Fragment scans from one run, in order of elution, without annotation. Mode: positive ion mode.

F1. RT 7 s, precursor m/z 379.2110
[
149.014:29
172.933:12
195.019:11
196.932:6
214.941:100
232.951:7
251.187:22
256.950:26
256.985:13
258.945:44
280.073:7
308.203:9
318.967:7
319.175:6
326.214:74
344.222:16
362.233:70
379.208:17
]

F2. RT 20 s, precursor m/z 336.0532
[
71.035:13
88.059:10
105.084:3
177.032:100
230.034:5
283.033:9
302.101:5
]

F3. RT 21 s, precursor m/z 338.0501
[
71.038:19
73.034:5
88.064:16
90.061:5
141.066:3
177.043:100
179.040:98
196.065:4
230.048:4
232.044:6
283.051:4
285.046:17
]

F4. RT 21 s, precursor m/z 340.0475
[
71.038:13
73.036:7
88.064:12
90.061:6
177.043:35
179.040:100
181.036:30
232.045:7
234.039:4
285.046:4
287.042:9
]

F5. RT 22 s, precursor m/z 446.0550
[
71.038:8
88.064:17
133.087:6
177.044:89
179.040:100
181.037:31
194.067:6
230.045:7
232.043:18
283.050:20
285.046:75
287.042:51
336.052:8
338.049:47
340.047:44
393.052:9
428.910:12
446.059:10
]

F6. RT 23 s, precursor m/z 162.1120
[
57.037:6
58.066:2
60.084:9
85.028:5
85.038:4
102.093:8
103.041:12
120.966:51
121.124:3
162.111:100
]

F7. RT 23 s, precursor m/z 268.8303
[
104.993:70
112.895:92
136.939:3
186.995:100
209.116:4
268.833:10
]

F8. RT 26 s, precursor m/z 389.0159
[
291.038:10
307.013:100
389.015:18
]

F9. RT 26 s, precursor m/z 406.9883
[
112.895:12
136.939:6
210.872:6
234.919:4
307.014:39
308.016:3
308.850:22
309.010:100
406.989:15
]

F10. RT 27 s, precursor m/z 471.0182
[
136.937:5
291.043:11
307.012:100
389.013:9
471.019:40
]

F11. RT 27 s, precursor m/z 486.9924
[
307.013:100
389.014:12
486.994:26
]

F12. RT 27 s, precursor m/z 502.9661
[
306.035:3
307.013:100
404.989:26
502.965:25
]

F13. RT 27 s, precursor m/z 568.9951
[
136.942:3
291.033:8
307.013:100
372.848:4
389.017:12
404.991:6
471.022:36
486.997:20
568.994:41
]

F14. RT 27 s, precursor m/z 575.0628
[
136.937:7
138.939:4
176.874:4
234.911:6
307.012:100
312.901:3
316.928:7
319.087:7
345.041:5
392.913:5
394.904:16
416.873:4
514.856:5
566.385:3
575.064:72
]

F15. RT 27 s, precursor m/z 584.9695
[
299.138:100
307.012:96
389.014:13
404.990:15
486.993:61
502.968:5
584.968:35
]

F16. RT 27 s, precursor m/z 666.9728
[
176.877:9
218.945:3
234.916:5
307.013:100
389.000:4
389.015:15
404.996:8
470.806:4
471.015:20
471.038:5
486.995:68
502.966:8
568.990:18
569.022:4
569.105:4
569.231:3
666.971:62
]

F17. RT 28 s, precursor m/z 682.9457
[
136.938:6
234.922:3
307.011:100
389.017:6
404.990:19
486.993:55
487.015:12
502.963:26
584.982:24
682.946:25
]

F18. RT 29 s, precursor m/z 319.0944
[
94.932:10
122.928:1
136.940:25
138.938:27
160.902:5
176.927:2
218.942:8
220.908:3
220.942:14
221.010:2
221.046:3
234.916:2
236.915:11
274.909:12
319.093:100
]

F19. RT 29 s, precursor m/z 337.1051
[
59.065:5
96.925:8
112.898:3
136.944:8
138.937:7
138.942:8
140.939:6
176.871:9
176.882:4
178.874:25
194.908:4
238.909:7
254.977:32
255.056:7
274.863:3
279.086:10
292.878:11
337.108:100
]

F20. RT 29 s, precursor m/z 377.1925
[
94.929:12
136.939:48
136.975:89
180.966:26
234.957:27
256.960:26
265.030:13
277.072:14
278.872:14
278.951:50
279.092:10
279.130:10
290.878:26
294.928:100
295.008:14
295.111:28
317.058:44
332.950:19
]

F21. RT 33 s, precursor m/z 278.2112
[
58.068:28
91.056:2
98.976:8
121.066:16
132.056:1
133.057:2
147.078:11
158.013:12
158.073:2
159.083:4
163.102:3
173.094:4
215.143:6
218.035:3
243.167:2
260.200:41
278.212:100
]

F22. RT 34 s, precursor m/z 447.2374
[
59.063:28
60.065:6
105.070:2
119.087:1
133.065:2
135.080:2
195.029:2
253.086:3
411.288:3
429.300:3
429.886:1
430.177:2
430.199:10
447.237:100
]

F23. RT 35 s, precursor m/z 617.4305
[
59.053:15
175.129:10
203.148:18
231.170:11
299.138:22
350.278:12
415.255:14
416.258:11
425.127:19
437.193:14
453.166:100
455.166:15
555.134:11
581.256:12
582.495:12
599.238:13
600.443:60
608.926:22
]

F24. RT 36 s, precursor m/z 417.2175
[
91.055:3
119.085:79
120.089:54
121.093:13
135.080:5
136.082:3
297.133:3
417.218:100
]

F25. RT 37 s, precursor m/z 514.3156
[
83.084:1
100.111:16
119.085:8
135.079:2
147.063:1
281.143:1
380.100:1
415.214:12
454.170:2
514.315:100
]

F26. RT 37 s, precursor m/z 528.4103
[
89.059:12
107.087:3
113.105:11
119.085:46
133.082:8
135.081:20
281.130:11
327.196:24
415.210:100
453.140:10
493.371:7
511.348:4
511.390:4
528.414:40
]

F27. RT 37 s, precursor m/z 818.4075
[
119.085:10
281.139:6
387.181:20
404.208:9
415.212:100
432.238:46
818.411:14
]

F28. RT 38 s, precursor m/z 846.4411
[
119.085:13
135.080:4
281.138:10
415.210:100
432.237:40
846.442:14
]

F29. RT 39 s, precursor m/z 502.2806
[
88.077:18
91.057:2
117.074:1
119.083:4
119.091:6
135.080:8
415.211:34
485.285:7
485.358:5
500.652:4
502.284:100
]

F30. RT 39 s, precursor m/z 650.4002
[
119.085:9
135.082:6
219.173:89
264.185:4
281.151:5
415.209:66
416.213:5
432.236:25
456.168:13
650.406:100
]

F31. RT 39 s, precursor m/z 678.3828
[
119.084:8
233.132:15
264.174:100
281.133:4
415.210:57
432.239:26
454.177:3
678.377:41
]

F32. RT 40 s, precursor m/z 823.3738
[
409.160:16
415.212:4
437.193:100
453.165:7
823.366:19
]

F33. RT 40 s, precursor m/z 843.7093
[
103.075:8
133.082:9
415.220:24
416.215:7
428.144:6
428.266:20
428.308:15
429.155:11
429.227:4
429.300:31
437.195:25
453.167:100
454.177:14
455.169:9
456.172:27
456.182:8
457.172:11
746.550:12
]

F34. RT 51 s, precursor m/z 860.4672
[
119.086:7
133.100:3
295.154:3
415.211:16
429.227:100
432.245:4
445.248:3
446.254:57
860.459:15
]

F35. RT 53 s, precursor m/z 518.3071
[
119.084:41
135.080:12
281.137:9
297.129:4
397.201:3
415.210:100
477.138:3
501.284:52
518.313:33
]

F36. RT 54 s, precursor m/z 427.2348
[
59.063:42
283.178:1
409.326:1
410.289:2
410.318:5
427.235:100
]

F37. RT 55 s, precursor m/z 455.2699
[
59.063:100
119.085:6
438.234:13
]

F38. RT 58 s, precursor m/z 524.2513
[
331.129:11
377.094:6
387.193:8
395.101:23
433.155:7
451.165:100
507.224:7
524.251:12
]

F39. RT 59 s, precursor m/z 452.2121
[
89.058:6
119.086:31
120.091:3
175.017:11
195.044:5
197.130:4
239.147:15
295.035:7
332.133:13
341.030:7
351.081:13
351.094:29
396.118:6
407.152:6
417.293:8
435.174:100
435.348:4
452.208:85
]

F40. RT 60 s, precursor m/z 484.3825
[
88.075:17
100.114:32
101.063:20
160.122:13
251.130:12
283.171:17
290.276:34
333.271:28
389.343:25
403.357:63
413.350:56
431.350:100
449.334:45
449.360:31
449.393:11
467.330:60
467.373:90
467.394:11
]

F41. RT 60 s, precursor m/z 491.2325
[
59.062:19
59.073:4
379.165:6
491.229:100
]

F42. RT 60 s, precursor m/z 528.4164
[
71.088:2
89.063:6
117.090:3
133.085:3
230.247:29
279.228:4
327.196:5
328.198:5
371.224:13
371.240:5
471.130:9
472.127:54
472.158:12
493.389:21
511.364:27
511.383:18
528.409:100
]

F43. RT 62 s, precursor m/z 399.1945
[
83.051:7
119.086:43
135.079:4
159.128:3
175.013:3
199.073:6
220.130:3
227.044:6
227.056:5
235.146:8
283.102:5
287.068:25
299.163:12
338.971:4
343.130:100
356.973:7
399.194:95
]

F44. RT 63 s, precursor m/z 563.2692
[
59.062:15
116.970:2
134.980:1
195.034:32
503.136:3
518.312:4
527.324:3
563.268:100
]

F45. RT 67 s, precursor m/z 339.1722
[
83.085:11
98.977:34
128.067:15
129.074:25
158.998:49
218.930:13
219.021:40
219.048:9
227.047:100
279.020:5
283.099:10
283.105:29
283.116:7
]

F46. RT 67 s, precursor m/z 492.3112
[
104.106:4
125.000:2
184.075:28
251.040:9
251.063:11
258.116:2
307.098:8
307.111:15
363.171:66
419.217:4
419.238:26
457.366:3
474.320:4
475.260:11
475.300:51
492.308:100
]

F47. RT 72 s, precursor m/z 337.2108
[
59.063:100
133.064:6
279.094:5
337.209:39
]

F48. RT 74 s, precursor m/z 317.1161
[
86.097:9
98.974:3
118.931:2
128.958:7
137.132:3
254.214:3
256.967:54
264.240:14
282.250:31
300.269:49
317.114:100
]

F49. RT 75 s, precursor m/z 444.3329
[
89.062:9
119.084:8
121.063:7
133.088:10
135.077:8
147.085:7
199.071:7
209.123:7
233.199:12
265.133:11
315.179:72
391.313:13
399.209:15
399.248:9
427.218:30
427.247:6
427.302:98
444.328:100
]

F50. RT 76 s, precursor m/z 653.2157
[
59.064:11
427.009:2
593.278:3
593.297:2
653.216:100
]

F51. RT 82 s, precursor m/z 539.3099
[
86.096:2
104.104:5
240.103:4
319.203:1
418.038:3
502.320:9
502.338:17
509.776:11
539.314:100
]

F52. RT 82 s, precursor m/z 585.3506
[
59.064:8
113.096:10
171.146:4
195.029:1
371.049:5
585.353:100
]

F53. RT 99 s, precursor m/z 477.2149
[
117.011:8
165.029:8
183.031:4
183.046:29
228.998:81
229.013:18
377.905:6
379.103:18
431.204:19
432.205:13
435.166:100
]

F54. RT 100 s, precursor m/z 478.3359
[
86.100:5
95.087:3
124.996:4
147.020:10
163.016:4
166.060:4
175.011:3
175.048:3
229.004:8
321.033:12
337.277:9
377.091:15
405.126:50
419.254:16
433.145:12
436.172:13
461.187:100
]

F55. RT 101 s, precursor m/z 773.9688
[
104.104:3
459.237:3
460.265:13
475.214:27
478.325:10
496.344:41
518.321:85
519.333:100
520.325:7
534.298:46
534.324:7
773.976:13
]

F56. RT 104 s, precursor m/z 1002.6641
[
104.108:1
459.247:1
478.335:1
496.341:12
497.346:1
498.366:1
510.346:1
518.320:5
534.277:1
534.299:2
748.295:1
754.999:1
910.541:1
954.555:1
991.674:21
999.480:1
1002.656:100
]

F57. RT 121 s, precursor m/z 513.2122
[
184.071:10
185.075:5
186.077:7
457.151:100
495.359:7
513.216:43
]

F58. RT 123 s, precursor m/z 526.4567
[
89.061:14
133.086:25
177.112:12
221.138:4
239.149:3
283.176:4
327.202:100
509.404:19
]

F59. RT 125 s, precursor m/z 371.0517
[
59.063:17
116.968:28
134.977:10
147.067:5
184.859:3
195.036:81
259.195:4
268.269:14
268.937:3
268.952:7
310.979:20
329.008:10
336.324:8
355.065:4
371.054:100
]

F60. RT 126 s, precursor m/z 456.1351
[
299.025:12
340.710:4
349.228:3
369.064:9
399.077:80
415.109:40
417.087:5
433.119:21
439.260:5
443.112:17
456.135:100
]

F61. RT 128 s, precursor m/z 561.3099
[
59.064:7
104.107:1
561.310:100
]

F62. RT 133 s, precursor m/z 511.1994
[
104.108:3
184.074:13
185.074:3
455.133:39
473.142:2
493.350:8
511.197:100
]

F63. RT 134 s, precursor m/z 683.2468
[
116.970:8
195.034:100
427.010:10
683.240:78
]

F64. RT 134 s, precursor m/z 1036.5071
[
397.202:5
531.273:100
548.299:36
1036.507:26
]

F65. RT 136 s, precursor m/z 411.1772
[
133.064:8
149.022:6
195.034:3
217.018:100
310.169:13
351.197:3
411.182:16
]

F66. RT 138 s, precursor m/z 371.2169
[
59.061:8
116.968:7
153.018:7
156.980:14
170.993:10
173.008:8
181.052:7
185.014:8
195.033:24
209.082:7
268.262:17
310.973:12
313.168:100
329.001:13
330.194:19
331.173:7
354.199:10
371.222:29
]

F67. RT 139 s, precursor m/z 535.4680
[
104.108:5
195.034:4
239.172:4
279.230:100
295.197:29
313.203:9
322.037:3
355.215:14
355.242:5
378.094:8
415.141:5
415.226:8
433.149:20
434.158:33
475.307:5
493.254:4
518.224:4
]

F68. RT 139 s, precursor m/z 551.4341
[
119.084:21
119.100:4
120.088:17
133.061:4
135.084:3
236.150:4
238.167:8
295.194:100
298.134:3
309.130:11
310.139:10
313.209:22
351.042:4
413.323:10
414.197:5
533.292:4
534.289:92
551.437:80
]

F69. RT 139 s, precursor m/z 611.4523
[
295.194:100
313.206:28
355.221:12
356.073:3
373.228:3
404.354:3
491.226:7
551.435:94
558.456:7
569.442:5
576.469:7
594.487:8
611.451:16
]

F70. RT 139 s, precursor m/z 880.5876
[
119.085:8
151.095:7
279.124:5
307.119:3
333.299:6
350.324:12
397.196:8
411.179:8
531.272:100
548.300:43
820.572:5
880.599:21
]

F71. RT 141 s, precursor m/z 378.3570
[
89.060:4
151.096:15
185.078:1
238.968:1
255.235:3
256.962:3
257.970:4
262.259:1
274.966:1
279.096:4
295.203:3
297.014:5
318.186:4
324.218:9
333.294:4
342.225:2
361.295:5
378.359:100
]

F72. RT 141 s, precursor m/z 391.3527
[
59.063:59
75.027:3
113.132:7
149.024:100
167.032:20
195.035:3
196.039:4
197.047:11
279.162:4
279.236:4
328.264:23
355.263:12
373.060:7
391.350:94
]

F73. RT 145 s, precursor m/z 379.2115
[
76.039:9
149.021:28
191.182:9
214.952:43
215.178:10
217.007:6
232.964:8
233.194:10
251.198:50
258.954:21
275.011:11
308.215:20
308.229:10
326.232:91
344.240:18
362.254:100
362.276:13
379.212:11
]

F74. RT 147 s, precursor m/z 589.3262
[
59.063:13
395.080:1
531.264:1
589.324:100
]

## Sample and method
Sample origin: Homo sapiens
Run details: treatment: aromatase inhibitor therapy; material: serum; clinical group: no significant arthralgia, stayed on therapy; time: 3 months; method: positive mode
Study: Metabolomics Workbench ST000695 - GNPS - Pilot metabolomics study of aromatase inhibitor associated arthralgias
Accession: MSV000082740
